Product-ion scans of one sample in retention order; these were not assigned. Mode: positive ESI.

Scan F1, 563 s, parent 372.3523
Ion m/z	abundance (%)
325.3281	3
324.3246	19
313.2980	3
312.2961	24
311.2925	100
283.2608	12

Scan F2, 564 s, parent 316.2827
Ion m/z	abundance (%)
299.2755	10
298.2719	25
257.2349	3
256.2329	15
255.2290	100
254.2455	3
219.1703	4
155.1014	4

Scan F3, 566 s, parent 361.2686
Ion m/z	abundance (%)
358.3451	77
320.2549	83
319.2429	19
318.2378	100
283.2619	50
277.2121	21
269.2435	17
263.2336	23
261.2189	18
255.2266	32
251.2381	20
247.1368	16
219.2047	17
188.0331	17
175.1451	21
174.9915	17
170.0047	22
163.9666	16
163.1444	21
161.1275	28
156.0978	20
155.1023	32
154.9965	25
152.0504	18
147.1095	18
142.1188	16
139.1071	23
138.0504	23
135.1110	25
133.0951	29
125.0892	16
123.1098	20
121.0953	23
119.0806	24
110.0985	16
109.0959	18

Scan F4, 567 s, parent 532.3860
Ion m/z	abundance (%)
515.3603	4
404.2359	5
403.2327	17
359.2068	6
336.2513	3
321.2421	8
319.2411	4
318.2390	18
315.1780	7
280.2610	3
279.2234	3
278.2166	23
277.2141	100
275.1970	3
270.2409	7
259.2047	5
242.1714	5
235.1294	4
234.1903	11
233.1866	58
221.1339	4
220.1267	5
209.1127	22
195.1177	3
191.1016	5
178.1106	3
177.1076	24
167.1013	3
166.0890	4
165.0861	27
155.1015	4
149.0905	4
147.0753	6
133.0802	24
121.0596	9

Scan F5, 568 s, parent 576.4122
Ion m/z	abundance (%)
405.1698	9
403.2325	9
403.1561	11
352.1753	10
351.1827	12
349.1978	9
336.2502	18
321.2387	13
319.2426	12
318.2384	100
299.2740	11
298.2723	34
296.2562	20
293.1623	18
282.1692	10
280.2622	10
280.0953	10
279.2297	23
279.0925	32
278.2183	16
277.2150	99
266.1323	10
262.0270	20
261.2186	11
233.2220	17
233.1859	47
225.0404	14
220.1264	24
209.1130	10
197.0468	9
194.1101	10
191.1038	9
177.1069	17
170.1126	8
165.0864	22
133.0803	42

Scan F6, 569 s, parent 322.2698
Ion m/z	abundance (%)
319.2427	23
318.2372	17
284.2914	13
246.0372	14
245.2239	23
238.2491	16
230.8598	13
220.8643	18
220.1725	19
219.2063	16
219.1708	38
218.8425	16
215.8838	53
202.8629	13
190.8702	14
189.1587	22
186.2163	100
175.1079	14
170.0054	22
165.1232	13
163.1435	20
162.8275	18
161.1274	25
158.0056	15
154.9971	16
147.1122	53
142.1167	15
137.1259	17
137.0921	17
135.1104	19
133.0962	37
123.1106	20
123.0737	15
121.0950	24
119.0792	18
111.0752	16

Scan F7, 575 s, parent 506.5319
Ion m/z	abundance (%)
506.5307	93
504.5157	8
319.2410	3
318.2391	16
269.3011	19
268.2973	100
267.2847	6
266.2819	25
256.2611	11
239.2332	11
224.0853	4
220.1274	4
215.9729	3
194.1121	4

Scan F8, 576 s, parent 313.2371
Ion m/z	abundance (%)
293.2083	14
293.1724	12
292.2256	14
277.2122	13
275.1985	13
255.2285	42
254.1522	19
251.2339	11
248.2044	14
247.2025	100
237.8784	15
209.1125	11
202.1180	15
200.1027	11
198.0872	19
193.1544	38
186.0873	41
181.1171	14
179.1390	38
172.1296	17
169.0124	11
165.1226	19
161.1286	11
155.1012	17
151.1060	18
149.0899	14
147.1114	21
145.0944	14
139.1066	14
137.1277	11
135.1109	21
135.0750	16
133.0960	26
131.0793	17
121.0956	20
119.0797	10

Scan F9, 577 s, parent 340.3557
Ion m/z	abundance (%)
340.3561	100
323.2397	3
295.2729	4
283.2618	13
279.2314	4
278.2451	3
263.2343	3
261.2178	11
245.2224	4
243.2072	7
240.2288	21
233.2233	4
228.2280	5
226.2133	3
221.1295	7
217.1909	3
193.1544	6
183.1329	4
181.1532	4
177.1220	4
175.1441	4
169.1172	9
161.1277	8
159.1125	4
155.1016	8
153.1215	3
152.1010	3
149.1279	5
149.0907	5
147.1112	3
145.0958	4
135.1118	8
133.0956	8
131.0803	5
123.1118	4
121.0961	8

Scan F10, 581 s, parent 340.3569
Ion m/z	abundance (%)
340.3558	100
296.2917	3
295.2719	2
283.2609	7
279.2300	3
278.2479	2
277.2153	3
263.2335	3
261.2201	3
245.2242	4
243.2067	4
241.2302	3
240.2284	11
237.8684	2
233.2227	3
220.1277	3
219.2065	3
193.1552	3
181.1547	3
181.1174	2
177.1583	3
169.1175	5
167.1384	4
163.1441	3
161.1281	3
155.1015	6
151.1071	3
149.0907	3
147.1117	5
145.0950	3
141.9516	2
135.1108	7
133.0949	5
131.0792	3
123.1118	5
121.0959	4

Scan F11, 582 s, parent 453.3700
Ion m/z	abundance (%)
352.1737	5
351.1819	5
349.1683	6
281.2642	5
280.2601	23
275.1961	6
264.2368	8
263.2346	26
261.2189	6
247.2028	6
246.2274	7
245.2225	20
239.0595	5
226.0511	6
219.2054	6
193.1541	5
189.1608	5
179.1756	6
179.1375	5
174.1086	14
172.1282	8
170.1124	9
163.1426	8
157.0989	6
156.0969	100
155.1009	9
155.0655	9
154.1190	7
149.1273	5
149.0906	8
147.1126	6
141.0848	6
139.0697	18
138.0854	11
133.0967	6
121.0940	7

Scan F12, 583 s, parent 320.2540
Ion m/z	abundance (%)
318.2362	63
298.2732	17
279.0888	17
256.2321	18
255.2307	56
252.8712	18
235.8490	31
219.1706	100
215.8622	21
212.8764	19
203.1388	20
200.8581	19
199.8551	29
199.1442	17
191.9369	17
190.0121	19
185.8894	23
183.9970	33
181.0126	23
179.1407	19
175.1084	19
171.0938	19
170.8796	18
168.8630	17
156.1058	21
156.0162	17
155.9898	29
155.1020	20
154.9972	17
151.1051	24
147.1118	19
135.9205	54
135.1112	18
133.0960	18
121.0949	28
119.0831	16

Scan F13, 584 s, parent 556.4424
Ion m/z	abundance (%)
383.2421	25
372.2300	23
371.2264	67
369.2276	34
366.2580	15
341.3281	14
340.3198	40
336.2497	16
334.2320	13
332.1277	13
327.2003	23
318.2381	60
312.2957	21
311.2924	94
283.2595	25
283.1713	32
280.2614	32
279.2293	26
270.2415	13
268.2964	20
245.2220	26
239.1443	30
225.1101	29
225.0423	13
221.1344	18
220.1276	22
219.1706	16
212.0335	13
201.1080	46
177.1076	100
172.1277	15
168.1348	15
158.1490	15
155.1019	28
141.0863	13
133.0804	73

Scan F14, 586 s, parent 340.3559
Ion m/z	abundance (%)
340.3567	100
295.2745	2
292.2221	2
283.2599	5
280.2616	3
270.2774	2
263.2362	3
262.2197	2
261.2176	4
245.2227	5
243.2090	2
240.2293	11
233.2244	3
221.1308	3
220.1266	2
219.8568	2
219.2080	2
214.2137	3
206.1119	2
179.1372	2
177.1605	2
170.1128	2
169.1168	3
163.1438	3
159.1122	5
155.1025	3
151.1072	2
149.1266	3
149.0917	3
147.1123	3
141.0854	4
139.1059	2
135.1118	3
133.0955	3
125.0900	2
121.0957	5

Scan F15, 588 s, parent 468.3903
Ion m/z	abundance (%)
466.4987	18
369.3561	15
368.3522	73
351.1843	12
328.3192	17
320.2567	12
311.2921	33
298.2720	17
296.2567	19
283.1731	55
280.2599	29
279.2305	27
277.2129	31
263.2340	29
261.2184	18
249.1805	13
245.2233	34
239.1448	12
226.0478	11
225.1072	14
204.9324	19
198.1439	14
188.1224	16
177.1075	45
172.1284	43
171.1450	12
171.1150	13
170.1127	100
161.1273	12
155.1016	54
154.1160	12
153.0864	15
152.1021	22
149.0900	12
142.1169	11
133.0802	57

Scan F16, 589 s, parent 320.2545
Ion m/z	abundance (%)
318.2407	35
317.2527	10
307.1470	11
305.2446	19
279.0886	14
259.2434	13
257.2638	13
255.2282	41
235.8476	19
219.1703	100
209.1250	12
208.8440	13
203.1386	13
200.8625	19
199.1284	21
190.8748	11
189.8670	10
186.0202	11
185.8877	17
183.9967	16
175.0726	12
172.8558	33
172.1272	12
172.0212	13
171.1112	10
170.8617	18
163.1053	14
162.8299	11
159.1109	18
158.0001	13
155.9883	19
155.1024	19
135.9218	13
121.0967	11
119.0813	11
114.9648	20

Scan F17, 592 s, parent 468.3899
Ion m/z	abundance (%)
466.4977	12
415.3225	6
368.3509	20
318.2393	6
311.2915	7
297.2592	9
296.2569	18
283.1735	15
281.2462	9
280.2615	38
279.2308	24
277.2142	9
263.2345	30
261.2185	9
246.2276	6
245.2238	22
233.2213	7
219.2063	8
188.1246	9
184.0131	12
177.1069	11
176.9258	6
175.1430	10
172.1282	30
171.1162	12
170.1133	100
161.1277	12
155.1016	55
153.0867	7
152.1015	9
147.1116	7
142.1172	9
135.1108	10
133.0950	6
133.0816	10
128.1369	6

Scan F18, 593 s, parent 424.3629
Ion m/z	abundance (%)
424.3639	4
421.1237	4
408.3428	3
407.3361	11
406.3324	5
335.1884	4
324.3249	6
278.0224	4
240.1488	11
239.1458	100
195.1185	3
177.1081	5

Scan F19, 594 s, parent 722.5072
Ion m/z	abundance (%)
722.5084	5
537.4876	14
400.3785	5
378.2249	6
366.2627	10
364.2447	6
350.2311	5
335.2544	12
320.2540	6
318.2411	10
309.1889	5
302.2424	8
299.2565	6
292.2334	22
291.2303	100
289.2497	6
279.1554	6
277.2132	6
273.2184	13
264.0273	4
255.1551	5
248.2070	13
247.2027	48
239.0565	7
225.0391	6
221.1342	8
209.1123	9
208.1261	6
194.1106	8
191.1008	8
177.1068	33
175.0921	9
165.0858	15
147.0758	5
133.0802	37
131.0648	5

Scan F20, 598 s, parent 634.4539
Ion m/z	abundance (%)
337.2519	4
336.2495	19
335.2577	7
334.2333	6
320.2530	15
319.2421	22
318.2384	100
302.2427	4
296.2565	5
292.2318	17
291.2294	73
289.2503	3
280.2614	8
279.2294	6
277.2133	4
273.2193	7
263.2342	5
248.2063	5
247.2027	40
221.1337	5
220.1270	6
209.1135	8
207.1333	4
191.1028	4
177.1075	18
165.0861	12
147.0756	3
133.0805	17

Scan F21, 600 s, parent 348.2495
Ion m/z	abundance (%)
346.3472	5
345.2232	6
309.0767	10
302.2425	15
293.0737	9
292.0693	22
291.0658	65
289.0699	6
288.1906	6
284.2647	11
283.2610	11
276.1539	6
265.0873	12
248.1220	9
248.0780	15
247.2014	6
247.0746	100
247.0385	9
246.0626	5
245.0600	26
242.0421	5
237.8692	8
236.1225	11
229.0270	6
227.1976	16
222.1063	6
194.1090	6
184.0225	6
161.0913	5
154.9981	7
154.1173	6
147.1106	8
137.1008	12
133.0941	5
131.0798	6
123.1108	6

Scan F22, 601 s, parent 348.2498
Ion m/z	abundance (%)
346.3440	10
309.0767	24
302.2444	41
292.0649	13
291.0661	63
284.2603	17
283.2595	15
265.0863	20
255.2285	9
250.1385	9
249.1245	8
248.1227	17
248.0793	10
247.0749	100
245.2228	16
245.0802	15
245.0573	23
236.1217	25
235.0037	11
229.0285	14
227.1957	20
221.2269	8
220.1265	8
209.0554	7
206.1102	9
190.8669	7
190.1609	11
188.9971	12
173.1292	9
169.0143	10
163.1050	8
156.1325	11
156.1041	10
154.9958	12
147.1115	17
146.0552	9

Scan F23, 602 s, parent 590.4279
Ion m/z	abundance (%)
386.1534	4
383.2426	4
336.1822	7
335.2579	7
319.2405	6
318.2383	13
317.2473	5
302.2440	9
296.2559	22
292.2327	24
291.2294	100
280.2605	10
280.2318	6
279.2299	23
277.0147	4
273.2189	5
266.1328	4
265.1620	4
263.2336	12
262.2211	4
261.2177	7
248.2045	11
247.2021	55
221.1332	5
211.1275	4
209.1147	8
207.1343	5
193.1174	6
191.1033	4
177.1075	26
165.0857	19
163.1067	5
149.0916	7
147.0750	6
133.0800	30
121.0589	5

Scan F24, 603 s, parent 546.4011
Ion m/z	abundance (%)
403.2328	14
359.2050	5
335.2575	6
318.2385	10
315.1781	7
302.2432	15
292.2326	22
291.2298	100
273.2175	5
266.2801	5
261.2180	5
248.2059	12
247.2026	73
221.1319	4
220.1274	5
209.1132	25
207.1329	4
191.1017	4
177.1072	19
166.0892	4
165.0860	20
163.1065	4
147.0752	7
133.0805	27
121.0592	11

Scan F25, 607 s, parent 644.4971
Ion m/z	abundance (%)
348.2494	5
346.2709	3
320.2526	6
319.2421	19
318.2386	100
303.2467	6
302.2434	30
177.1068	4
133.0802	4

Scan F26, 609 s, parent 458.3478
Ion m/z	abundance (%)
373.1530	10
337.1607	8
336.1822	13
332.2168	11
318.2388	11
316.1836	12
315.1790	29
292.2292	10
291.2299	65
291.1099	10
280.2617	10
279.2272	20
277.2146	10
275.1985	15
271.1511	11
266.0665	9
263.2325	13
248.2063	29
247.2026	100
245.2234	8
229.2324	43
228.2287	72
209.1141	38
182.0735	10
179.1382	12
177.1066	15
170.1130	10
166.0893	16
165.0859	96
163.1429	9
163.1056	10
149.0896	9
147.1115	9
147.0761	11
133.0799	10
121.0599	34

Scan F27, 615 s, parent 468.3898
Ion m/z	abundance (%)
466.5007	9
335.1882	5
311.2926	4
298.2715	5
288.2501	5
284.1758	9
283.2595	4
283.1732	68
281.2465	5
280.2615	10
279.2289	10
277.2133	9
270.2405	22
264.2366	5
263.2356	7
245.2226	7
239.1456	31
227.1971	27
221.1344	7
204.9316	4
195.1180	15
194.1106	5
188.1232	6
178.1120	6
177.1074	72
172.1286	8
171.1162	8
171.0977	4
170.1129	57
155.1020	7
154.1177	6
153.0871	5
152.1021	7
151.0915	5
134.0833	6
133.0804	100

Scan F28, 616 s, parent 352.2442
Ion m/z	abundance (%)
352.2442	30
350.2256	37
349.1844	30
334.2358	17
307.7990	18
302.2459	16
299.7827	29
295.2715	39
293.2095	26
289.7906	16
276.1548	30
275.1960	31
272.8751	21
271.7752	28
254.8655	27
248.1248	32
246.1445	16
236.1222	50
234.1055	23
222.1049	23
220.1259	20
210.1063	50
195.1149	25
194.1104	100
193.1188	25
173.1285	26
170.0052	20
155.1008	20
154.1183	28
150.0838	42
149.0903	17
145.0971	19
137.1023	40
135.1115	18
135.0737	27
131.0798	18

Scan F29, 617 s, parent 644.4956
Ion m/z	abundance (%)
350.2283	5
348.2486	3
346.2705	3
336.2492	4
334.2334	5
332.2180	4
320.2521	5
319.2418	20
318.2383	100
303.2462	4
302.2429	17
280.2618	4
263.2344	3
220.1263	4
177.1073	5
133.0798	5

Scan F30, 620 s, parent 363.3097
Ion m/z	abundance (%)
360.3620	8
348.2155	5
327.2688	7
321.2581	15
320.2549	100
319.2419	9
318.2385	30
316.2248	11
309.2612	6
292.2511	5
268.2953	6
255.2294	5
252.1148	5
250.0879	6
244.1539	11
240.0564	5
220.1258	6
210.1068	10
206.1111	9
196.0918	5
195.1190	10
194.1117	9
186.0168	5
183.9995	5
178.1137	5
178.0269	5
176.1388	9
155.9934	5
154.9972	10
149.0168	8
147.0758	5
141.9537	7
135.0744	6
133.0802	9
125.1281	6
125.0906	5

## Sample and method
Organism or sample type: Aspergillus terreus
Mass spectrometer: impact II
Study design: Aspergillus terreus NIH2624 was cultured in different media (AF6, YPD, EG:JM) to profile its metabolites. The design compares metabolite profiles across growth media.
Medium: YPD
Strain: NIH2624
Method: impact II
Project: Aspergillus terreus NIH2624 in different media
Tags: Aspergillus terreus NIH2624, Aspergillus
Accession: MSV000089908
